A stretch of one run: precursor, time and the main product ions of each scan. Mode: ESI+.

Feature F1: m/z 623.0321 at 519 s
major, over 15%:
264.271 265.269 282.281 325.204 391.207 477.992 493.999 540.001 541.036 623.032

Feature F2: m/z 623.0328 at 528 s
major, over 15%:
264.270 283.261 287.955 477.996 529.546 540.001 541.009 558.023 559.019 623.034

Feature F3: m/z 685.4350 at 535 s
major, over 15%:
353.262 685.436
minor, up to 15%:
184.071 185.077 279.224 348.885 356.058 503.297 608.379 666.476

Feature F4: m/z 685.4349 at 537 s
major, over 15%:
184.071 685.437
minor, up to 15%:
135.121 187.084 242.285 254.113 371.231 397.165 448.048 547.469

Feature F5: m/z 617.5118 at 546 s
major, over 15%:
99.046 110.098 287.088 290.921 393.970 540.010 548.458 615.449 615.584 617.510

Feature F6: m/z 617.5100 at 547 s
major, over 15%:
130.064 266.170 351.985 352.940 528.343 540.009 558.018 615.451 615.687 617.513

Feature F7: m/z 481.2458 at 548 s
major, over 15%:
425.186 481.246
minor, up to 15%:
99.028 133.102 181.062 205.052 223.131 345.311 354.290 360.962

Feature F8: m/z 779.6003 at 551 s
major, over 15%:
184.073 381.299 421.293 422.295
minor, up to 15%:
382.302 407.320 418.274 422.365 423.342 707.493

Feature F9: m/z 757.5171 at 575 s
major, over 15%:
117.093 175.130 184.072 186.124 215.142 233.174 244.168 366.139 389.256 423.386

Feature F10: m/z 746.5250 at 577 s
major, over 15%:
117.092 175.135 184.076 215.138 233.177 291.223 349.257 603.530 605.547 606.556

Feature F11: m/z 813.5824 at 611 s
major, over 15%:
117.092 184.071 244.162 273.187 635.606
minor, up to 15%:
213.166 215.143 233.172 505.332 737.493

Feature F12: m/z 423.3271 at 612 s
major, over 15%:
226.216 407.290 423.323
minor, up to 15%:
97.101 124.042 130.092 132.099 145.100 184.893 199.812

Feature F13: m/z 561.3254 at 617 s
major, over 15%:
282.278 299.305 309.326 310.309 327.341 559.378 559.513 561.326
minor, up to 15%:
281.291 283.283

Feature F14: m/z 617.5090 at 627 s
major, over 15%:
95.086 111.083 264.269 282.277 478.001 540.010 558.013 565.363 573.362 615.439

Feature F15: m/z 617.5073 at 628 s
major, over 15%:
97.066 264.263 282.279 362.298 413.986 540.009 559.516 573.358 615.567 617.506

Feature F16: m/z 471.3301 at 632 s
major, over 15%:
130.160 210.058 242.283 251.050 471.327
minor, up to 15%:
125.136 225.077 376.695 415.315 425.275

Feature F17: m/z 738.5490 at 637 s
major, over 15%:
735.448 738.550
minor, up to 15%:
164.010 177.117 184.071 283.298 517.525 677.500 736.456 736.608

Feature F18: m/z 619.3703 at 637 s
major, over 15%:
264.268 265.272 282.275 296.258 339.288 353.008 457.981 540.007 559.518 619.365

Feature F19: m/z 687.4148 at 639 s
major, over 15%:
418.245 482.255 687.411
minor, up to 15%:
98.985 369.102 405.109 549.482 618.516 645.270 685.375

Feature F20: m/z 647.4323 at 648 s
major, over 15%:
262.251 264.267 265.271 282.279
minor, up to 15%:
87.047 163.089 252.267 265.869 280.257 629.526

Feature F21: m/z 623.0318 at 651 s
major, over 15%:
191.135 264.267 265.276 282.276 540.015 604.604 606.602 619.366 621.370 623.031

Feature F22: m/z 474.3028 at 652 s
major, over 15%:
120.047 190.033 191.035 210.057 211.061 471.328
minor, up to 15%:
158.089 192.031 309.098 474.302

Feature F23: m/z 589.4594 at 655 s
major, over 15%:
115.078 335.217 587.546
minor, up to 15%:
106.973 224.132 264.286 312.329 391.206 468.305 471.347

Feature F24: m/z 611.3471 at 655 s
major, over 15%:
263.198 264.270 313.180 314.188 315.180 400.449 429.338 553.391 554.396 609.340

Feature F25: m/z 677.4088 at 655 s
major, over 15%:
264.269 282.284 313.181 553.380 632.399 675.437 677.400
minor, up to 15%:
437.189 511.259 549.312

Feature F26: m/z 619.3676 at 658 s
major, over 15%:
78.056 264.268 265.271 282.281 310.994 311.963 455.985 475.996 540.012 619.367

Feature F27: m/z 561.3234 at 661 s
major, over 15%:
282.279 283.277 310.310 559.383 559.519 561.325
minor, up to 15%:
322.764 327.340 364.267 558.398

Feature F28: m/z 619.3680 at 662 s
major, over 15%:
103.008 206.972 236.240 264.266 540.012 553.384 558.028 573.360 617.570 619.366

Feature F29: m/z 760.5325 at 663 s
major, over 15%:
102.102 184.077 195.155 206.137 217.152 261.707 321.326 643.522 644.536 758.575

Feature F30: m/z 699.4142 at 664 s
major, over 15%:
699.417
minor, up to 15%:
155.180 387.241 539.324 566.347 581.380 588.495 604.365 644.568 695.629

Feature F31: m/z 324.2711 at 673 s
major, over 15%:
90.980 99.016 112.025 180.044 282.319 324.272
minor, up to 15%:
121.050 190.037 193.058 207.130

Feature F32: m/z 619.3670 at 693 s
major, over 15%:
135.116 188.099 264.267 265.268 282.273 405.263 411.978 487.808 573.349 619.362

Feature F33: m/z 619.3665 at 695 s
major, over 15%:
116.112 254.979 264.268 265.276 329.973 366.947 415.967 540.007 558.034 619.362

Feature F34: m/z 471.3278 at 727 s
major, over 15%:
471.326
minor, up to 15%:
123.114 125.020 135.120 245.068 246.158 289.126 348.884 392.232 405.968

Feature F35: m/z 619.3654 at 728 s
major, over 15%:
148.075 161.011 233.912 264.269 441.028 515.307 540.004 558.021 573.382 619.366

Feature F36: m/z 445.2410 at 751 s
major, over 15%:
248.187 279.719 341.198 399.232 400.239 445.240
minor, up to 15%:
135.005 201.043 221.115 269.224

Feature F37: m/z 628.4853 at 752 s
major, over 15%:
560.499 561.500
minor, up to 15%:
202.039 313.329 340.356 562.503 572.421 624.138 625.326 625.679

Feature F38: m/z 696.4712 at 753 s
major, over 15%:
200.114 560.496 561.501 561.546
minor, up to 15%:
244.166 251.145 354.266 443.028 525.371 564.639

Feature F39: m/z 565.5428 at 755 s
major, over 15%:
252.272 264.268 265.269 282.284 310.314 562.510
minor, up to 15%:
283.282 311.332 562.334 563.335

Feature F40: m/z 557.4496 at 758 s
major, over 15%:
125.022 160.077 226.947 301.214 302.214 304.973 424.978 438.967 440.289 537.258

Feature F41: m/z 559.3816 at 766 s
major, over 15%:
301.214 559.383
minor, up to 15%:
71.089 105.003 282.279 469.314 513.369 515.316 531.126 557.470

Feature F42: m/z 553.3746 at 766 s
major, over 15%:
250.259 265.273 288.198 313.184 533.547 550.627 551.630
minor, up to 15%:
87.045 175.012 264.215

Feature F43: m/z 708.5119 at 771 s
major, over 15%:
495.263 496.277 551.330 552.332 553.331 607.398 608.398 663.451 664.451 665.466

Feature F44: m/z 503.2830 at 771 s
major, over 15%:
213.071 283.262 400.238 411.270 457.279 457.341 501.516 503.280
minor, up to 15%:
367.739 443.302

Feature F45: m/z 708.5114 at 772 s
major, over 15%:
495.272 496.262 537.392 551.329 552.333 607.389 608.386 609.398 663.454 664.459

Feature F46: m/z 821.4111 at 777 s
major, over 15%:
156.140 685.434 687.432
minor, up to 15%:
160.044 161.080 163.094 258.163 579.595 686.437 797.532

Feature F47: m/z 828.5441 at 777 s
major, over 15%:
165.111 166.099 537.393
minor, up to 15%:
124.090 125.074 130.053 151.109 170.155 685.262 685.434

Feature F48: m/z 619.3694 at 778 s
major, over 15%:
264.271 465.380 477.969 494.038 537.383 540.014 573.362 616.590 617.395 619.370

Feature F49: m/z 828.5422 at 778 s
major, over 15%:
124.089 165.114 166.098 200.129
minor, up to 15%:
107.082 125.069 164.114 632.622 685.431 824.537

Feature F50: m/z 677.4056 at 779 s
major, over 15%:
495.264 551.327 552.327 607.390 608.389 663.453 664.455
minor, up to 15%:
439.207 496.263 677.406

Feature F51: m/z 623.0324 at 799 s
major, over 15%:
184.076 203.070 235.883 291.935 415.979 416.957 438.902 477.988 540.007 623.026

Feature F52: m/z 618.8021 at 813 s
major, over 15%:
349.416 351.960 393.962 468.554 473.983 475.988 477.987 511.276 540.005 558.023

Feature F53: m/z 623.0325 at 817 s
major, over 15%:
353.947 475.995 477.984 540.006 558.018 623.030
minor, up to 15%:
204.974 290.917 351.958 415.974

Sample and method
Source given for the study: Homo sapiens
Instrument: maXis
Preparation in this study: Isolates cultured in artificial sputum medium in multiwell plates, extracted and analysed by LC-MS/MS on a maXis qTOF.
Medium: artificial sputum medium
Material: culture
Dataset: CF Strains ASM Media
